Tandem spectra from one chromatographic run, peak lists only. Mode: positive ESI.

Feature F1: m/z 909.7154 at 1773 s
m/z,интенсивность
891.6371,12
855.3713,10
849.3979,82
848.4624,13
793.3428,10
789.4967,33
751.0324,7
653.6094,37
627.6140,18
626.3588,9
625.3729,19
613.3913,100
611.5228,10
535.3574,8

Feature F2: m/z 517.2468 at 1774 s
m/z,интенсивность
499.4043,100
498.4744,94
490.1082,65
474.2256,82
473.2097,83
458.8614,84
445.0495,55
407.3982,46
401.2254,49
392.3051,40
388.1395,83
353.1647,36
296.2488,32
168.0219,31

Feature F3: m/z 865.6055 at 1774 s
m/z,интенсивность
864.0704,9
819.7480,5
818.8768,8
805.5044,100
804.7096,5
785.5021,8
779.2306,5
758.8627,5
745.4265,10
728.9902,5
577.7080,6
517.4291,7
495.4567,65
393.2841,23

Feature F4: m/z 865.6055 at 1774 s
m/z,интенсивность
848.6252,13
847.7533,12
830.6171,7
806.5013,49
805.4625,45
745.5802,14
738.6146,7
705.5552,6
647.6674,12
609.7131,11
496.3352,72
495.3715,100
394.1508,24
393.3105,24

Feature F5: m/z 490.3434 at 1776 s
m/z,интенсивность
473.2250,100
472.4751,3
471.6792,10
463.3130,5
454.3373,2
452.2809,3
444.1862,3
431.1682,5
414.2028,6
408.2546,4
393.9982,5
346.0016,2
282.0934,2
279.0491,2

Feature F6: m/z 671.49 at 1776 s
m/z,интенсивность
653.3960,20
635.2273,9
627.4269,7
613.2629,9
590.3431,9
587.3198,10
557.4923,7
555.5043,7
510.3084,8
509.2059,55
473.5265,9
375.2727,100
319.3078,60
312.9659,9

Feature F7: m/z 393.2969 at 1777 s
m/z,интенсивность
377.1416,6
376.1345,14
364.2064,3
348.3883,2
343.1167,2
321.7292,2
311.9340,3
292.0785,2
282.1411,69
281.0995,100

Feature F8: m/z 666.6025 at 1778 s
m/z,интенсивность
649.1247,42
648.1600,67
623.3854,19
608.4561,17
607.4424,100
606.3284,77
595.2511,15
547.5538,18
546.9985,27
545.5052,19
540.8240,44
526.3091,16
505.3163,16
315.1938,15

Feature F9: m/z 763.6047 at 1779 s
m/z,интенсивность
733.8546,5
727.7359,4
705.4002,17
704.2589,21
696.0068,10
676.5057,4
655.8962,5
645.5486,8
639.4008,4
637.5251,5
605.3841,5
501.9999,3
394.2910,80
393.2354,100

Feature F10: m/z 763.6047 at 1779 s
m/z,интенсивность
729.0948,15
719.2796,9
705.3362,100
659.1136,17
658.4106,9
645.9897,20
645.2100,26
606.4594,10
604.3408,17
525.2427,9
405.1454,9
395.3652,12
394.3065,11
393.2188,20

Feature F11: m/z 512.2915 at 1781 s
m/z,интенсивность
495.2345,100
494.4522,8
493.5381,4
483.3692,5
481.4819,6
471.3227,4
470.3669,6
467.3454,6
442.7045,4
438.1068,4
431.2270,4
430.3066,6
354.0886,4
301.2069,4

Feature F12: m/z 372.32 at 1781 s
m/z,интенсивность
356.1849,14
354.4009,20
345.1718,19
259.9666,100
259.0247,92
256.8225,18
254.9467,14
242.0207,25
240.8483,49
147.9357,32
146.9411,92
129.9619,30
128.9331,95
110.9879,22

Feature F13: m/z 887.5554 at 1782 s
m/z,интенсивность
869.5312,36
840.9715,100
786.6497,48
773.6154,28
771.2126,35
751.5676,91
673.5989,28
630.3206,27
614.7066,77
602.4603,60
529.3154,28
523.5972,27
393.1857,88
375.0019,46

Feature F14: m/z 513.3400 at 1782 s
m/z,интенсивность
496.2314,100
495.3506,55
455.1437,23
445.2281,20
443.0759,28
439.3343,21
433.2336,65
431.5166,40
430.7799,32
397.0315,26
347.0936,25
335.3823,20
333.1933,23
332.2244,19

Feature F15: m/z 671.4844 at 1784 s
m/z,интенсивность
654.6273,14
643.3903,4
630.3792,13
626.6457,4
604.4321,6
581.9175,8
561.2955,7
540.3041,5
510.2405,22
376.2935,11
375.2505,100
359.1727,5
319.2076,98
228.7478,4

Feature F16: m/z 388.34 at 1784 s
m/z,интенсивность
371.2547,100
370.4155,27
354.1945,20
347.2796,60
332.0734,17
327.2601,52
306.0724,60
292.3162,24
287.8824,28
283.2975,36
282.0768,62
274.2798,41
185.2044,30
159.9771,24

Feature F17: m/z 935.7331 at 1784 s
m/z,интенсивность
917.2913,6
891.5599,6
889.5522,11
875.4331,100
856.0349,3
818.8134,5
817.4130,3
815.3595,14
653.2585,4
638.5036,4
633.5414,10
619.2957,6
585.1729,8
581.1840,4

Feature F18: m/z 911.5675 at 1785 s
m/z,интенсивность
894.4086,4
782.7313,4
708.5739,3
657.2781,4
655.9751,6
655.4523,31
615.5702,31
614.5768,9
613.5141,37
563.7294,7
557.3962,3
514.4036,4
513.2845,100
319.0669,4

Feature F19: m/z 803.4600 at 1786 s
m/z,интенсивность
785.6461,23
745.4225,100
743.5542,84
685.3353,29
666.8842,63
665.0084,35
614.4937,36
569.5429,28
545.2629,29
531.1304,32
504.8747,45
469.4601,41
432.6959,53
393.4271,56

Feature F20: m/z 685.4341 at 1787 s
m/z,интенсивность
667.2688,73
644.5294,37
639.8479,35
639.3062,58
626.3589,39
594.9243,29
567.7288,41
565.2714,45
555.3367,67
549.0105,100
473.4148,31
403.2417,30
402.1530,33
387.0754,28

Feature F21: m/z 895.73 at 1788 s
m/z,интенсивность
877.7399,70
865.3908,34
851.6245,65
835.6606,100
776.9316,33
775.3105,60
759.4503,70
638.1476,45
622.7597,42
614.7824,78
611.2217,39
583.3680,27
475.2836,26
430.7418,34

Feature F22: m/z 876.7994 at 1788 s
m/z,интенсивность
844.2307,4
841.4639,12
833.7200,6
817.4756,100
781.4272,3
757.4054,25
653.3652,6
637.4009,4
603.4559,14
578.4093,6
577.4416,15
559.3097,8
413.2479,3
318.9757,4

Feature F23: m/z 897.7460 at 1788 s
m/z,интенсивность
781.4032,31
726.5754,17
723.6931,18
643.6022,31
642.4454,98
641.5086,64
629.5634,34
616.6196,100
615.3277,19
614.5480,59
613.7165,30
371.3129,36
321.3479,32
319.0846,37

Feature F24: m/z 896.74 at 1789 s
m/z,интенсивность
857.8419,5
836.4477,34
780.4476,6
776.7336,7
728.3956,4
692.5514,4
639.8841,29
639.3419,67
613.5297,100
597.7253,6
543.7820,11
320.2729,6
319.1710,57

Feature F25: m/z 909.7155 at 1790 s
m/z,интенсивность
893.5459,18
876.5818,16
851.6087,13
655.5101,15
654.5770,59
653.5319,64
641.5057,16
621.4524,16
615.4885,26
614.5682,76
613.5332,100
539.5440,14
513.2365,83
360.2991,18

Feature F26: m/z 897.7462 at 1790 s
m/z,интенсивность
852.0760,4
840.5953,6
838.4534,15
830.7020,5
754.6918,7
642.6770,8
641.4696,100
616.1826,8
615.4182,26
614.7358,9
613.5079,16
599.7629,6
321.1903,12
319.1786,45

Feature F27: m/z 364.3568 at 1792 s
m/z,интенсивность
345.9715,12
322.2988,7
321.1410,10
308.1931,11
294.1844,13
282.2151,100
280.2812,13
265.2073,16
247.0927,20
224.0991,14
210.2076,24
196.1295,15
191.1381,7
182.1225,12

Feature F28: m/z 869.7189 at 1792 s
m/z,интенсивность
853.8411,35
825.3948,20
813.2978,28
811.5933,30
803.2318,62
802.2862,18
741.3076,28
683.4335,22
614.5449,100
613.7971,37
588.5814,16
533.2959,31
419.6581,24
318.8600,33

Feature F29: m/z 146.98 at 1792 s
m/z,интенсивность
129.0083,12
105.7803,100

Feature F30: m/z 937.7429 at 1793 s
m/z,интенсивность
883.1555,11
877.4218,100
831.0106,9
817.7726,25
770.2287,9
729.6179,8
654.4704,31
642.2990,13
640.4587,80
639.5981,44
596.0030,10
551.1662,12
411.1567,17
381.8934,14

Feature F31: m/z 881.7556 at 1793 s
m/z,интенсивность
864.0635,10
836.7983,17
835.6193,13
822.4529,32
800.6733,13
734.1627,21
724.2678,15
625.4470,85
603.4496,46
599.5522,100
597.6449,9
577.5292,46
448.2755,11
415.2009,10

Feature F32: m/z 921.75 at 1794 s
m/z,интенсивность
903.3796,15
877.5240,14
861.5029,100
843.4615,10
841.5452,9
801.5861,26
747.3706,9
685.4267,12
641.5842,9
639.4158,35
621.3799,9
603.4573,19
573.3754,11
571.2588,14

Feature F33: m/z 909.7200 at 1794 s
m/z,интенсивность
873.3992,13
849.4718,89
845.5483,11
809.2951,17
789.2839,21
778.3405,14
740.6817,12
729.4628,9
683.3200,9
653.8586,11
653.3522,57
635.4675,13
613.4589,100
603.6542,14

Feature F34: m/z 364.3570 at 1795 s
m/z,интенсивность
322.2935,9
294.2223,13
283.2255,22
282.2423,100
280.1928,11
266.1703,13
252.1460,14
248.2103,10
247.2479,28
238.1121,12
224.1345,9
210.1980,17
196.1877,20
182.2255,14

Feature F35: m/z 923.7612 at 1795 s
m/z,интенсивность
915.4973,16
914.6539,9
864.6266,30
864.0691,23
856.4810,8
667.3568,19
641.5778,100
639.4192,74
628.4390,15
627.4688,11
613.5605,10
429.0369,7
341.1395,8
319.3501,35

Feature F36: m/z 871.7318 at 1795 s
m/z,интенсивность
854.6703,41
853.3956,14
825.6759,17
812.3478,22
804.7314,10
766.4322,17
749.1351,17
736.7341,12
667.7808,13
616.4674,27
615.5300,100
597.8212,11
514.1359,11
321.3626,33

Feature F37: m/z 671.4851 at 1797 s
m/z,интенсивность
653.3380,5
635.3571,6
625.1988,9
612.2301,5
602.9570,7
588.5919,7
534.9415,7
510.3566,7
509.0994,56
491.2333,5
393.1226,14
375.2666,100
346.9097,5
319.2327,58

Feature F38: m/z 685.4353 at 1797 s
m/z,интенсивность
667.3369,100
649.6925,96
640.0198,54
628.7645,29
627.2327,50
625.7043,31
618.0112,22
603.7035,45
569.3318,24
544.4888,46
509.3804,25
428.8996,38
415.3122,23
371.2647,43

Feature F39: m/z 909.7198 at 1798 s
m/z,интенсивность
850.3097,24
774.0538,8
772.6154,7
654.6386,9
653.5358,85
640.3998,8
627.5062,17
626.5513,13
625.4443,19
615.2725,14
614.5591,11
613.4631,100
612.9574,14
333.1783,14

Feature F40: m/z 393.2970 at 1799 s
m/z,интенсивность
281.0994,100
257.1960,2

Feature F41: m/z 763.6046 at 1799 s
m/z,интенсивность
735.3732,4
728.8300,7
719.6364,6
709.9126,8
703.3176,43
666.9821,5
656.0936,7
643.4926,5
626.8035,8
604.4338,3
577.2041,6
506.4072,7
393.2179,100
297.2294,4

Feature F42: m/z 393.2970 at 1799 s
m/z,интенсивность
377.4441,9
376.2646,12
351.0733,9
347.8618,6
345.3131,6
323.1992,6
314.0994,7
312.7239,10
295.0015,7
288.0109,6
282.1482,66
281.1181,100
278.2207,7
207.1085,7

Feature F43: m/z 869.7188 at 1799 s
m/z,интенсивность
850.5043,5
811.4131,4
810.3725,7
802.2747,5
783.4666,5
764.7372,5
760.9524,4
749.7278,5
742.7798,8
726.7555,5
632.5071,5
614.4963,7
613.3632,100
319.2542,8

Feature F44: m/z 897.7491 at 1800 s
m/z,интенсивность
879.4778,22
839.4807,31
837.4397,24
777.4208,21
725.1650,20
640.3206,100
639.4969,75
614.5887,80
613.0947,23
571.4800,19
501.4700,21
487.2344,20
319.2980,93

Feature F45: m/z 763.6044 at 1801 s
m/z,интенсивность
734.4781,14
732.4479,19
704.3555,28
701.3851,17
655.6792,21
596.7833,14
555.5101,15
534.0818,16
518.5170,17
483.2354,32
424.3237,14
422.9768,34
394.2124,81
393.3874,100

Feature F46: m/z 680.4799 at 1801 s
m/z,интенсивность
663.1913,56
662.3920,43
661.7608,33
653.3829,67
642.4006,43
620.3120,100
603.1691,43
599.2109,81
597.3696,41
560.4734,44
544.9971,29
519.2285,48
505.1534,79
384.3045,38

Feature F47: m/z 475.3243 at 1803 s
m/z,интенсивность
458.1954,16
457.4008,100
433.3491,40
431.9957,58
431.4133,25
417.9656,17
415.2769,30
414.4344,50
406.9335,14
394.2074,27
392.3096,16
357.2182,20
308.3562,29
296.2256,18

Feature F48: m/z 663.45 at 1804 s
m/z,интенсивность
645.6492,4
616.8556,4
607.2190,100
604.5501,4
603.3239,27
551.1672,53
545.0365,5
543.1574,7
538.9165,4
501.2579,7
495.2483,4
437.3627,5
292.8979,9
281.1720,6

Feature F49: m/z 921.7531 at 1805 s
m/z,интенсивность
875.8478,5
862.3702,29
852.8413,6
833.4859,12
810.3241,7
802.6143,19
786.5889,8
754.3539,6
748.5320,14
650.6078,11
640.6550,7
639.4708,100
583.0496,6
319.2610,36

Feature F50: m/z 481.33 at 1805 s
m/z,интенсивность
463.2394,7
462.3471,3
439.1891,3
433.2993,2
425.2561,100
413.1738,5
399.4002,2
398.1836,4
349.2790,3
312.8251,5
287.0070,2

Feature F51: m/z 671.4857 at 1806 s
m/z,интенсивность
649.2328,4
645.4326,6
643.4030,6
591.1523,6
590.3782,12
510.1179,16
502.9081,6
404.0958,7
376.2353,21
375.2501,86
320.2349,15
319.1454,100
316.3239,6
247.0780,7

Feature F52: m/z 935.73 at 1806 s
m/z,интенсивность
917.1684,10
875.4819,100
837.1506,15
815.6746,23
808.5443,9
798.8990,10
755.4108,8
707.0784,12
683.0698,9
639.6890,12
637.3181,13
635.4191,8
619.4733,10
617.3688,11

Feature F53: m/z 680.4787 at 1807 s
m/z,интенсивность
663.2513,18
662.4372,18
653.5088,22
645.3918,40
637.3549,17
621.3678,100
620.8116,18
613.1807,37
594.4894,47
565.4061,15
551.1572,15
530.7246,19
357.2854,18
314.2178,25

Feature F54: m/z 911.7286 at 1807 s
m/z,интенсивность
911.7351,24
894.5569,20
811.9828,12
655.5171,100
654.6437,14
639.7223,13
632.1828,20
627.5468,14
615.4708,97
614.6207,25
613.5241,72
578.1572,12
320.1857,12
319.3748,12

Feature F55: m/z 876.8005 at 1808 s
m/z,интенсивность
839.0579,34
804.4798,14
799.2828,17
793.4893,19
758.2201,27
740.8223,15
739.8182,17
642.2733,34
637.6437,17
605.2849,19
603.6581,52
597.5396,38
577.5124,100
563.5698,18

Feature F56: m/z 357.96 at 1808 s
m/z,интенсивность
316.9050,100
316.3062,2
276.2347,6

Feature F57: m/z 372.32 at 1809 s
m/z,интенсивность
355.2849,21
353.4288,16
331.2210,32
329.1605,19
298.1725,17
260.0628,90
259.0990,100
256.8528,39
254.9736,23
241.9233,17
240.9000,33
147.8820,18
146.8422,80
128.9493,46

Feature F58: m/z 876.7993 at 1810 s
m/z,интенсивность
860.9105,16
822.4327,7
818.0250,6
817.4612,100
769.9398,14
757.6358,52
622.2621,21
613.3653,7
609.5883,12
603.6132,48
578.4573,12
577.6715,46
576.0110,8
553.1973,6

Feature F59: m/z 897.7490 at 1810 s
m/z,интенсивность
881.5507,24
839.1908,16
762.8056,34
671.4106,19
643.6126,50
642.4543,100
641.6422,58
616.4376,89
615.4235,24
613.6340,21
322.2431,18
321.3522,22
320.3507,25
319.1904,18

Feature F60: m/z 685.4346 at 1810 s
m/z,интенсивность
658.3513,34
657.5029,45
645.9202,36
640.9116,51
629.4719,37
627.3808,62
619.1718,100
560.9886,43
550.9313,78
519.8603,41
461.2459,44
453.3133,49
427.3375,59
316.9633,75

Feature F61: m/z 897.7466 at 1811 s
m/z,интенсивность
878.7944,11
668.1899,5
642.5560,20
641.6059,100
640.7401,11
640.0024,9
625.6669,5
615.3438,27
613.3925,36
580.0154,8
514.1264,6
473.4601,6
321.3494,25
319.1640,13

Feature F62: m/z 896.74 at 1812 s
m/z,интенсивность
887.6663,8
849.5811,10
838.5162,6
780.2473,5
760.2218,7
720.3292,5
659.5344,4
639.4714,83
613.5830,100
597.2639,8
577.5407,5
554.9526,4
498.7572,12
319.3542,61

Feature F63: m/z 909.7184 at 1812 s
m/z,интенсивность
883.5035,17
775.2555,12
731.6550,11
655.5189,28
654.8571,12
654.3391,30
653.4964,49
627.7898,13
626.7313,22
614.7602,24
614.0176,14
613.4673,100
606.0550,11
513.4472,12

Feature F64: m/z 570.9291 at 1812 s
m/z,интенсивность
555.4160,18
554.3922,11
545.6616,4
537.1323,6
513.2217,8
456.9932,7
436.8647,3
420.1826,4
395.0969,3
394.3900,4
345.3185,12
318.8411,100
317.9828,39
316.8833,36

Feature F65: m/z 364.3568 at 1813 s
m/z,интенсивность
308.2567,9
294.3537,11
282.1743,100
280.2082,13
266.1253,13
265.2881,12
247.1873,37
238.2466,10
224.1999,9
210.2157,17
196.0707,16
182.1730,11
167.9963,7
149.0916,7

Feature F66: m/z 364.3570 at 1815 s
m/z,интенсивность
347.0435,18
295.3416,10
294.3438,19
284.3248,18
283.2818,21
282.3021,100
280.2263,14
265.2305,9
248.2546,17
247.2305,42
224.1204,22
210.1765,16
196.0929,20
135.0770,9

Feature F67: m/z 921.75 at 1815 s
m/z,интенсивность
903.4427,10
862.0690,12
861.4230,100
858.5967,5
852.9728,15
801.4474,12
747.8105,5
743.4712,7
739.3698,17
673.4319,8
640.3445,6
639.4315,8
577.1514,7
490.8135,5

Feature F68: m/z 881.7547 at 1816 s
m/z,интенсивность
865.5800,24
847.4825,13
838.4779,17
822.2170,28
814.5414,56
774.4271,17
648.9095,13
642.6171,9
626.4137,19
625.3968,54
613.1468,30
603.5433,13
599.4756,100
577.5632,9

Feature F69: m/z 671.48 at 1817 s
m/z,интенсивность
653.3379,24
635.3481,18
627.4241,16
602.5851,15
579.3089,10
551.5744,13
542.9066,11
535.0247,10
509.2031,17
467.0034,10
451.2637,11
375.3572,100
358.9127,16
319.0689,48

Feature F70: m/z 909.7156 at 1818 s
m/z,интенсивность
891.1151,15
851.5551,18
849.5605,100
840.8453,16
758.4987,13
679.4795,15
655.3215,10
653.4388,19
631.3945,13
626.7119,24
613.5107,40
580.4962,11
510.3881,19
469.1422,9

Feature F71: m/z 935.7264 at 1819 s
m/z,интенсивность
891.4474,11
890.5442,12
879.1642,10
877.4672,100
817.2358,9
655.6985,8
654.5319,65
653.6840,46
641.0323,9
640.4033,83
639.8720,30
509.7356,17
469.3439,10
320.3757,15

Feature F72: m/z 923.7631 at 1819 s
m/z,интенсивность
864.5997,19
860.2302,8
667.6379,14
642.5648,8
641.4061,100
639.5923,60
625.4020,6
613.6166,8
508.1976,7
325.9453,10
325.1480,8
321.3152,8
319.9484,12
319.3267,18

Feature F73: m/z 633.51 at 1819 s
m/z,интенсивность
615.3527,68
603.9209,23
591.5656,36
577.1585,100
575.7635,44
573.3396,62
564.8021,25
515.5347,23
503.4098,26
475.2734,36
460.2268,29
453.8081,31
380.1624,27
375.0174,35

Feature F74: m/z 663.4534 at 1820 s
m/z,интенсивность
646.5242,4
608.3225,100
607.2134,28
605.4448,7
604.4850,5
603.4415,4
589.2715,2
552.2657,24
551.3074,16
545.4814,3
496.4047,3
495.1265,5
461.3524,5
391.1487,2

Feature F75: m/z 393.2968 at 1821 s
m/z,интенсивность
351.4195,2
281.1706,100

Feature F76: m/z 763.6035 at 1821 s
m/z,интенсивность
745.2697,10
733.5142,23
717.4261,7
709.5983,8
703.5190,59
694.6862,33
643.6932,24
531.2234,11
443.1514,6
432.4098,8
393.3208,100
327.1462,11
276.0019,6
232.9844,8

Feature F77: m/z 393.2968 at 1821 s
m/z,интенсивность
393.3005,55
376.6723,8
366.9489,7
364.1175,11
358.8456,11
353.0875,11
349.4039,24
322.1600,9
312.1841,11
308.8634,7
288.2185,11
282.1199,100
281.1471,72
167.8178,11

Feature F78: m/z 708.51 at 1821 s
m/z,интенсивность
677.4716,9
665.2225,11
663.2729,100
658.1915,17
648.2480,36
640.4695,11
639.8766,9
626.0511,7
607.2754,29
602.6376,10
590.7538,9
589.5923,11
528.2294,7
472.4332,8

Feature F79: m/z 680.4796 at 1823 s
m/z,интенсивность
663.3120,100
662.3428,41
652.1127,23
637.3386,24
635.0844,18
633.4368,20
620.6600,51
583.3262,36
574.1639,35
563.4307,21
554.7034,33
506.5348,17
395.4521,30
377.1578,17

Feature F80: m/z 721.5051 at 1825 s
m/z,интенсивность
703.2363,19
688.8138,11
675.5461,27
661.9551,15
661.3550,100
660.8263,7
649.4129,12
621.3541,15
601.5518,11
600.6851,8
584.8870,12
561.3441,10
350.4118,8
343.2530,9

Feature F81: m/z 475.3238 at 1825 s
m/z,интенсивность
458.3294,16
457.2687,100
456.4346,20
447.2589,9
439.4190,10
433.3227,27
432.2219,36
415.4017,13
414.2425,20
407.0536,26
406.1906,15
393.9170,11
392.0760,20
357.2949,13

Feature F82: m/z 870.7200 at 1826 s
m/z,интенсивность
810.3900,16
785.9125,18
764.1425,26
734.8573,50
722.3636,42
703.0403,12
633.6599,20
632.3262,12
613.6041,100
613.0710,30
606.9214,13
598.6196,29
573.2532,24
319.3947,55

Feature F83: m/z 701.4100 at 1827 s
m/z,интенсивность
683.4376,80
665.3502,99
664.7781,89
655.8534,100
655.0380,63
641.3104,76
633.0674,92
629.3063,87
585.2910,68
564.6750,48
530.7138,47
487.2666,72
481.3450,48
393.1613,60

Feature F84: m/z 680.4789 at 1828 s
m/z,интенсивность
672.3107,24
663.3233,23
662.1639,39
651.5316,32
635.2679,45
621.4889,100
620.8793,56
617.7103,23
600.1083,32
574.1048,43
562.6386,39
561.4921,25
544.9109,53
393.2607,30

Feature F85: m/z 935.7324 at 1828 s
m/z,интенсивность
917.0217,12
907.2674,8
891.4973,11
875.4515,100
819.2637,11
815.5166,33
804.4320,12
755.5377,9
711.3690,6
683.0932,13
655.4061,6
654.3124,10
653.5205,15
639.5895,7

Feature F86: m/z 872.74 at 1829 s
m/z,интенсивность
858.7204,18
843.8314,12
832.4193,10
812.6329,11
804.6238,20
795.1813,9
767.0907,8
644.4885,8
628.0623,15
616.6508,17
615.4172,100
600.5554,19
594.5513,10
321.3492,29

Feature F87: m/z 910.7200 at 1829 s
m/z,интенсивность
864.6807,8
852.5040,4
851.8867,9
850.6108,12
656.1802,5
653.3630,73
627.6473,15
625.4181,16
614.5262,19
613.4194,100
580.2145,5
539.2430,8
375.1162,4
319.1556,4

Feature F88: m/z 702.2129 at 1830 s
m/z,интенсивность
684.1971,78
669.3651,40
655.4010,39
651.1017,34
634.5815,37
546.6946,44
504.9771,51
484.5933,41
444.9821,100
433.2378,38
429.0119,57
371.1140,36
354.9854,68
281.1193,41

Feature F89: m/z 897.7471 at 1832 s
m/z,интенсивность
862.0894,4
860.3333,6
798.4155,4
746.3107,6
641.4962,100
629.5657,4
616.5634,5
615.4382,44
614.0608,8
613.4418,21
599.4124,12
339.1468,4
321.1880,17
319.2195,21

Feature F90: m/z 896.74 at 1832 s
m/z,интенсивность
852.5512,4
844.7620,5
800.4682,3
769.2992,4
641.8209,8
639.5339,100
638.7429,6
615.2916,3
613.3644,43
611.7858,3
600.2382,2
599.6805,11
359.2412,3
319.2305,49

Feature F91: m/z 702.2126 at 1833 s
m/z,интенсивность
685.3780,27
667.3217,35
643.6667,39
634.7310,85
618.3834,30
591.1412,24
566.5936,100
544.1801,26
445.9750,28
444.8312,43
430.8446,41
362.9184,22
342.1128,32
281.1360,26

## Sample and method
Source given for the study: sea water
MS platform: TSQ Vantage (Thermo Scientific)
Sample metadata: method: reverse phase LC, TSQ Vantage SRM, ESI; setting: coastal bay, surface water; material: surface seawater
Dataset: MetaboLights MTBLS293 - GNPS Metabolites from surface seawater collected in Narragansett Bay
Keywords: sea water
